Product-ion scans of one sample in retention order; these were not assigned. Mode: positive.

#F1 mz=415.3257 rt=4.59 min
strong (>30%): 415.3239 400.2519
medium (5-30%): 413.2672 337.2366 265.2280 167.0686 156.0986 142.0791 117.0670 107.0805

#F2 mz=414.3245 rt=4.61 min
strong (>30%): 414.3190
medium (5-30%): 412.3179 410.2979 380.1943 356.2118 328.1475 293.1244 264.1304 133.1045 115.0560

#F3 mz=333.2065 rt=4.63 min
strong (>30%): 331.1818 310.1523 300.1129 290.1031 289.2191 246.0662 227.1216 225.1155 167.0634 97.0315

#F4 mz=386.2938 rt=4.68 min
strong (>30%): 386.2933
medium (5-30%): 384.1796 380.9746 371.2410 342.1627 281.7878 272.9353 271.9006 200.1415 145.0502

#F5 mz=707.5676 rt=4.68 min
strong (>30%): 707.5666 695.8782 595.2208 377.2343 366.2852 365.2763 307.2679 279.8435 240.2321 236.1258

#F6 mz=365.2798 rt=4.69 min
strong (>30%): 365.2766
medium (5-30%): 363.3156 358.2014 349.2262 344.7406 294.1849 262.2171 221.1272 207.1388 165.0323

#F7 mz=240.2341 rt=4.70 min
strong (>30%): 240.2322
medium (5-30%): 223.1322 196.0436 181.0818 175.0273 163.0773 153.1685 149.0659 145.0549
weak (<5%): 183.1875

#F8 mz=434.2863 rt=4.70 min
strong (>30%): 376.2657 341.1436 335.1967 319.0970 293.2061 197.0592 195.1252 192.1206 183.0259 162.1281

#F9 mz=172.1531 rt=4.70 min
strong (>30%): 172.1503 152.0573 142.1241 133.9300 132.0778 132.0023 130.0092

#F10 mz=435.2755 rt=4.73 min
strong (>30%): 435.2711 433.2873 432.2491 415.2708 339.2128 300.2334 188.0815
medium (5-30%): 279.1512 189.1338 149.0610

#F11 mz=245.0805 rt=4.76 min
strong (>30%): 245.0797
medium (5-30%): 236.2113 184.1448 180.1349 176.9969 171.0768 163.0721 147.1259 144.0929 126.9638

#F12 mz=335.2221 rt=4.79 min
strong (>30%): 333.1994 327.1278 296.0823 279.1413 273.1654 244.2525 186.0917 179.0255 172.1039 112.0277

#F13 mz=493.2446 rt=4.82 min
strong (>30%): 493.2398
medium (5-30%): 491.3172 491.2621 490.9269 490.2790 449.8038 435.7588 318.1735 291.1515 278.8988

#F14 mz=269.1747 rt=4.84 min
strong (>30%): 267.1566 253.1964 226.1688 223.1277 191.1784 189.1366 183.0124 181.0523 145.1005 131.0848

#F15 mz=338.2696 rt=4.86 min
strong (>30%): 338.2672
medium (5-30%): 318.2983 294.2019 294.1439 282.2556 258.7405 145.0933 130.9982 101.0699 97.1021

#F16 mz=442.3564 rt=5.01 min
strong (>30%): 442.3522
medium (5-30%): 440.3326 439.2635 416.7606 365.2581 272.1368 235.0047 154.1058 143.0628 121.1019

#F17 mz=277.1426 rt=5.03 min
strong (>30%): 277.1390
medium (5-30%): 249.7352 234.9498 231.1461 214.9211 202.9214 175.0721 168.7938 155.9966 112.0825

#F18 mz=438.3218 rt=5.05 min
strong (>30%): 438.3230
medium (5-30%): 421.2579 405.2741 362.2011 312.9200 287.0974 250.1599 186.8499 119.0910 111.0797

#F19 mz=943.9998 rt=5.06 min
strong (>30%): 943.9886
medium (5-30%): 745.3022 688.4691 678.7648 651.2787 638.8849 455.1756 376.0146 338.1433 295.1447

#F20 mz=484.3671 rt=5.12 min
strong (>30%): 484.3614
medium (5-30%): 435.7542 386.2089 374.2761 274.1397 206.9841 171.1402 144.0995 141.0631 119.0845

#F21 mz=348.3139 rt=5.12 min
strong (>30%): 348.3106 342.2654 331.3002 330.2985 329.2259 312.2866 230.9978 181.1058 171.1132 131.0027

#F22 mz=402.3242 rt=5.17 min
strong (>30%): 402.3193
medium (5-30%): 399.3185 391.2430 367.2636 365.1841 286.2138 235.1328 171.1600 171.1382 144.0977

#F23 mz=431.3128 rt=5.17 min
strong (>30%): 415.2586 384.1974 281.1098 277.1432 255.2504 254.2517 238.0838 237.0807 183.1173 173.0817

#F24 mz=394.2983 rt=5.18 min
strong (>30%): 371.2139 354.9505 348.2300 346.0238 339.1761 337.2911 333.2100 261.1147 169.0809 167.9003

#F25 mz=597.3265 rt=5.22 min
strong (>30%): 597.3228 595.3480
medium (5-30%): 540.6707 519.4940 490.5476 441.2470 338.1690 308.9858 293.2128 245.0743

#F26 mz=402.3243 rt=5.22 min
strong (>30%): 402.3223
medium (5-30%): 386.3069 325.1763 271.2610 235.0901 233.1565 186.1189 145.0525 134.1212 102.0888

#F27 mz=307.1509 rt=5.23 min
strong (>30%): 307.1502 305.1749 291.2328 291.1908 255.9279 244.9933 199.9247 198.1166 193.1287 145.1004

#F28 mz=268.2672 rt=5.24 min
strong (>30%): 268.2642
medium (5-30%): 264.0848 251.1996 221.1151 185.0208 179.1186 173.1550 158.0189 157.0622 109.1002

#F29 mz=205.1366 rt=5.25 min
strong (>30%): 205.1393 203.0545 189.0324 186.1659 176.0951 144.1072 125.9880 117.0669 114.9128

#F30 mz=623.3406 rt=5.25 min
strong (>30%): 621.3803 621.3304 609.3199 596.3665 587.9932 503.3416 395.2169 335.2255 313.2403 145.1027

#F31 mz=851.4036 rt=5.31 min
strong (>30%): 437.1930
medium (5-30%): 820.4532 732.4384 507.3772 440.2183 439.2012 438.1924 416.2163 354.2348 275.1028

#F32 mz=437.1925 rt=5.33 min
strong (>30%): 437.1949
medium (5-30%): 435.2780 391.7867 341.0738 335.1821 297.1450 251.9891 218.0719 151.1139 135.0170

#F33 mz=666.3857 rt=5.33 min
strong (>30%): 666.3769
medium (5-30%): 663.8947 663.3742 624.7539 577.7982 541.3235 325.2158 293.1754 227.1306 199.1694

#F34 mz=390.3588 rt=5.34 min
strong (>30%): 390.3600
medium (5-30%): 388.3150 300.9582 257.2031 243.1683 231.1462 216.1073 151.0063 148.9736 145.0214

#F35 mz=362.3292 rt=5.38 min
strong (>30%): 362.3270 344.3149
medium (5-30%): 345.3147 326.3162 326.2944 246.1970 243.1805 201.0404 199.1711 133.0974

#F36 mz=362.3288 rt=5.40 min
strong (>30%): 362.3243 344.3127
medium (5-30%): 360.3134 345.3221 326.3040 265.2924 252.7570 232.0788 191.0736 102.0525

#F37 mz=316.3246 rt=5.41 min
strong (>30%): 316.3213
medium (5-30%): 314.3190 300.2781 285.9115 280.2628 246.1377 210.8471 203.0205 174.0596 106.0843

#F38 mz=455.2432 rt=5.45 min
strong (>30%): 455.2396 453.2859
medium (5-30%): 451.8277 366.9206 363.1601 306.0407 295.2029 284.9400 277.1897 191.1151

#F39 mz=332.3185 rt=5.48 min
strong (>30%): 332.3167 315.3081
medium (5-30%): 322.3189 316.7373 314.3035 291.0323 185.1076 179.1508 162.9731 149.0639

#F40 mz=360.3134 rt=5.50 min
strong (>30%): 360.3094 343.2452 333.0793 324.1219 321.1478 282.3056 245.0961 132.1039 107.0891 100.0301

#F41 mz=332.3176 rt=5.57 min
strong (>30%): 332.3163 314.3091
medium (5-30%): 296.2986 279.2708 273.1849 263.0056 251.0892 241.0808 221.0618 149.0623

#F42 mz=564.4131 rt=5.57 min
strong (>30%): 561.3510 561.3159 432.1927 403.2371 285.3060 283.2621 167.0298
medium (5-30%): 462.7343 413.2695 142.0741

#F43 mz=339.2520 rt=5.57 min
strong (>30%): 339.2488 337.1036
medium (5-30%): 331.1822 319.1844 305.0663 297.0828 244.1248 193.1602 192.1342 109.0316

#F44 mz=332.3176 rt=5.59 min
strong (>30%): 332.3157 315.3024 314.3034 269.0071 135.8228 120.9529
medium (5-30%): 298.3087 297.2852 296.3046 266.2852

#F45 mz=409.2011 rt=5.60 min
strong (>30%): 409.1982
medium (5-30%): 407.2059 379.1815 375.2468 323.1551 222.8853 182.1114 159.9661 140.0014 83.9818

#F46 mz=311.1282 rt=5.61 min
strong (>30%): 311.1292 292.1978 291.1951 262.8829 239.2272 229.1050 211.0985 196.1437 177.1397 142.9411

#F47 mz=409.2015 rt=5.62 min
strong (>30%): 409.2015 389.2181 365.2067 363.1899 267.1627 261.0759 225.1460 203.1111 194.8248 193.0123

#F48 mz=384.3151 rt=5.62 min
strong (>30%): 377.2076 359.1318 343.1293 325.2440 325.1543 303.1956 303.0916 272.2087 267.1595 136.9173

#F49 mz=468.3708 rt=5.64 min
strong (>30%): 468.3695
medium (5-30%): 464.9976 447.1902 442.1585 428.1684 386.2909 242.1141 227.9739 135.1255 105.0701

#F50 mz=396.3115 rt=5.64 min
strong (>30%): 396.3097
medium (5-30%): 394.3028 390.2005 381.1878 244.9991 221.0352 199.0897 197.1093 129.0510 103.0420

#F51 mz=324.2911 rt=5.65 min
strong (>30%): 322.3650 297.1584 285.2758 234.1084 230.0791 177.9645 165.0859
medium (5-30%): 281.1597 263.1800 165.8923

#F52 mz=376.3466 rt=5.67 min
strong (>30%): 374.3246 359.2075 358.3318 335.1053 315.2937 255.2339 218.9160 207.1931 111.0839
medium (5-30%): 361.3456

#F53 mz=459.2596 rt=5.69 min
strong (>30%): 459.2552 199.1674
medium (5-30%): 456.7764 426.2433 398.3089 391.1524 287.1174 227.1393 173.1183 153.0551

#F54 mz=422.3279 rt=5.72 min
strong (>30%): 422.3301 420.2720
medium (5-30%): 416.2079 403.3171 358.1445 307.2288 306.2772 263.1445 221.0826 115.0387

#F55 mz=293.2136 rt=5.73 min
strong (>30%): 160.1335
medium (5-30%): 293.2119 275.1961 272.2318 259.0797 246.0783 239.0612 177.1250 161.1414 111.1153

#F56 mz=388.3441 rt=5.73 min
strong (>30%): 388.3431 386.3278
medium (5-30%): 344.1382 341.2021 270.2641 269.2447 251.0955 154.1947 116.9119 88.1205

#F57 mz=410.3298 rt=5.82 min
strong (>30%): 410.3254
medium (5-30%): 351.2531 231.2215
weak (<5%): 295.2299 276.1499 240.2811 237.1173 189.0871 169.1015 133.8492

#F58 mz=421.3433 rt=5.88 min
strong (>30%): 421.3414
medium (5-30%): 418.9566 401.2682 381.1291 360.1921 297.3090 296.2987 295.0553 197.0448 131.0435

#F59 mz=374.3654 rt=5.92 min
strong (>30%): 374.3619
medium (5-30%): 372.3444 354.3403 336.3298 312.3224
weak (<5%): 372.1722 354.9091 337.3365 309.0313 295.1890

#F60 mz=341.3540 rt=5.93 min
strong (>30%): 341.3509 296.2951
medium (5-30%): 297.3011 271.7953 205.0102 179.0357 166.0923 123.0764 105.0680 98.0594

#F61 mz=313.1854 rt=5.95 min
strong (>30%): 313.1830 311.2034 298.3077 110.9790
medium (5-30%): 311.1528 277.1595 221.1920 177.8954 169.0782 136.9267

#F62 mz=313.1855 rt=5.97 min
strong (>30%): 313.1854 306.9218 298.3114 296.3080 293.7000 285.1496 280.2927 279.2242 265.1951 253.1431

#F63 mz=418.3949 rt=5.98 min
strong (>30%): 418.3901
medium (5-30%): 381.3159 369.1574 357.1396 356.3464 339.1502 312.3244 211.1419 147.1161 102.0927

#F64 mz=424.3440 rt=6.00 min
strong (>30%): 424.3438
medium (5-30%): 409.3545 407.3276 333.1735 319.1961 308.3425 308.2938 307.2578 183.0499 144.1024

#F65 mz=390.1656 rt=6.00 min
strong (>30%): 388.3380 388.2451 383.3940 367.1555 350.1558 347.2500 312.1317 255.2309 241.1519 216.1509

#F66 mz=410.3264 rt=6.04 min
strong (>30%): 410.3257
medium (5-30%): 342.1585 308.2964 166.0949 132.1033
weak (<5%): 392.7953 372.1614 332.1862 294.1675 185.0884

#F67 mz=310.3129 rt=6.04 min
strong (>30%): 303.1714 280.3013 264.8323 258.1100 227.1066 147.0413 140.0744 123.1162 121.0974 117.0690

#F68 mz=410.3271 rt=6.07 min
strong (>30%): 410.3220 132.0959
medium (5-30%): 371.1693 335.1634 309.3002 307.3717 237.2215 237.1632 114.0886 109.1022

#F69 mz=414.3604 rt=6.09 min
strong (>30%): 414.3576
medium (5-30%): 412.3476 353.2665 324.2040 317.7470 309.1396 296.2627 295.2632 258.9546 95.0479

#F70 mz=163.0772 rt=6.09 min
strong (>30%): 163.0741 161.1285 161.1055 160.9164 149.1240 148.1074 146.0944 145.0835 128.9944 105.0355

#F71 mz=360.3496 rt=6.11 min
strong (>30%): 360.3484
medium (5-30%): 358.3236 358.1501 343.3493 341.3564 328.2010 325.3243 324.3209 320.0073 251.2405

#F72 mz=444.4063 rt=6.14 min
strong (>30%): 444.4036
medium (5-30%): 441.3176 426.4048 357.1346 350.1709 339.3485 328.7275 317.2223 305.3166 209.0822

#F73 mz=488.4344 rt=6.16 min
strong (>30%): 488.4284
medium (5-30%): 486.0918 407.1667 383.1610 372.1688 365.1380 325.2080 297.7347 190.1420 189.0815

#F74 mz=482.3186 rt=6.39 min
strong (>30%): 482.3128 283.2637
medium (5-30%): 480.2786 402.3545 359.2188 320.0752 284.2685 228.2054 223.1380 200.0794

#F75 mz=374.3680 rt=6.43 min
strong (>30%): 372.3474 372.2802 356.3506 338.3431 283.2638
medium (5-30%): 372.1632 338.2346 333.1300 310.3622 284.2650

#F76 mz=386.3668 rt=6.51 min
strong (>30%): 341.1210 324.3246 298.2791 297.2773 231.1851 96.0907
medium (5-30%): 384.7042 324.0535 196.1130 190.9965

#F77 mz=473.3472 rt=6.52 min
strong (>30%): 473.3439 471.2104 412.2908 317.7292 299.2063 273.0992 227.2141 207.0612 105.0679
medium (5-30%): 146.1016

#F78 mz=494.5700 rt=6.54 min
strong (>30%): 494.5662
medium (5-30%): 491.4561 469.4795 383.1599 375.9793 341.3650 273.9845 271.3155 271.2146 270.3138

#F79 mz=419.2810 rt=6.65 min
strong (>30%): 419.2762
medium (5-30%): 417.4391 417.3779 416.3716 410.0431 404.7329 344.1417 329.1786 284.2849 250.1817

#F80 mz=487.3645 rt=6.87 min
strong (>30%): 487.3618
medium (5-30%): 459.2815 408.3684 385.1624 382.2217 377.2153 268.9057 255.2305 235.1355 224.0633

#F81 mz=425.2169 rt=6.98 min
strong (>30%): 425.2151
medium (5-30%): 423.3228 385.1742 365.1117 364.0135 324.3331 296.1368 256.2397 227.1183 158.9659

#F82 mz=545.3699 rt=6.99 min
strong (>30%): 545.3684
medium (5-30%): 543.4467 543.3323 523.9785 480.9841 465.3795 329.0236 283.2659 223.1022 177.1080

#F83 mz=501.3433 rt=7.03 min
strong (>30%): 501.3372
medium (5-30%): 499.3687 498.3514 495.0753 459.3712 453.7878 412.2101 380.1858 190.0461 149.1046

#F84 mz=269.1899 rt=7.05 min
strong (>30%): 269.1879 267.1588 229.2184 159.0888 137.1340 84.9695
medium (5-30%): 246.1157 217.0412 177.0073 172.0358

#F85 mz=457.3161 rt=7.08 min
strong (>30%): 457.3152
medium (5-30%): 455.3051 367.2176 352.3530 221.1062 183.1172 181.2048 163.1177 109.1001 95.0751

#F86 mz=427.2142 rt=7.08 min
strong (>30%): 425.3634 425.2751 419.7231 383.3822 350.0593 345.7311 339.3334 324.3152 311.2921 142.9428

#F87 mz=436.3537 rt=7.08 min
strong (>30%): 434.3053 416.3174 379.3244 377.3391 344.2009 343.0204 313.2543 227.1986 209.9666 158.0363

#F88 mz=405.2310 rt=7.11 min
strong (>30%): 325.2743
medium (5-30%): 405.2323 389.3281 327.2766 326.2758 218.1333 213.0896 175.1482 153.9451 125.0003

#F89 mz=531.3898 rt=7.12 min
strong (>30%): 531.3846
medium (5-30%): 529.3491
weak (<5%): 522.5460 493.5626 421.2453 355.2182 314.2164 313.2095 212.1263 199.1121

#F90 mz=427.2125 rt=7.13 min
strong (>30%): 427.2118 311.2967
medium (5-30%): 425.2068 385.1496 345.1852 338.3187 324.3224 300.0711 284.9834 177.1159

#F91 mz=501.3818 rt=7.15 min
strong (>30%): 499.3723
medium (5-30%): 498.3626 465.2722 444.0687 311.6713 273.1758 265.2924 256.0773 243.1152 140.0650

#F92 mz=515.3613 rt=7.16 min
strong (>30%): 515.3623 513.3577 397.2675 287.1490
medium (5-30%): 454.3138 371.2520 362.2993 283.2726 230.1455 155.0955

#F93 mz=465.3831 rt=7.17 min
strong (>30%): 465.3806 283.1732 177.1134 133.0870
medium (5-30%): 463.3211 463.2935 395.2209 266.1684 240.0253 99.1126

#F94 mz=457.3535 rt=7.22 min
strong (>30%): 457.3512
medium (5-30%): 455.3364 455.2605 383.2851 371.3055 313.1766 258.9898 228.8219 211.1562 140.1049

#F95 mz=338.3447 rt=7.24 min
strong (>30%): 338.3420
medium (5-30%): 323.3247 321.2723 311.3550 279.2574 200.0511 177.1662 109.0980 107.9495 100.0718

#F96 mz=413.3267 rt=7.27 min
strong (>30%): 413.3226
medium (5-30%): 411.3489 353.2679 325.3804 325.3301 325.3035 283.2256 134.9983 95.0945 82.9671

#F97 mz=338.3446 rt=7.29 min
strong (>30%): 338.3476 336.2828 336.1843 296.2908 280.1593 265.2664 239.0949 159.1264 135.0075 117.0905

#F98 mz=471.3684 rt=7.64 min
strong (>30%): 471.3647
medium (5-30%): 469.3952 468.5102 441.6647 439.3507 437.7837 288.1806 209.0362 135.1163 133.0859

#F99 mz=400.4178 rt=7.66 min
strong (>30%): 400.4144
medium (5-30%): 383.4075 382.4043
weak (<5%): 388.9274 362.3786 330.7077 321.2330 237.9852 206.7777 171.1399

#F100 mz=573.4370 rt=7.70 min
strong (>30%): 573.4346
medium (5-30%): 571.3434 362.2420 313.2175 285.2216 283.2688 282.3251 221.1828 196.1044 117.0753

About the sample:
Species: Homo sapiens
Instrument: maXis
Study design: Skin swabs from many body sites of two healthy volunteers were analysed by LC-MS/MS to map the molecular composition of the skin surface in 3D. Beauty products used by the subjects and blanks are also included.
This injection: material: skin swab; clinical group: healthy; method: electrospray ionization (positive), C18 reverse phase, maXis Impact; extract: ethanol-water (1:1)
Dataset: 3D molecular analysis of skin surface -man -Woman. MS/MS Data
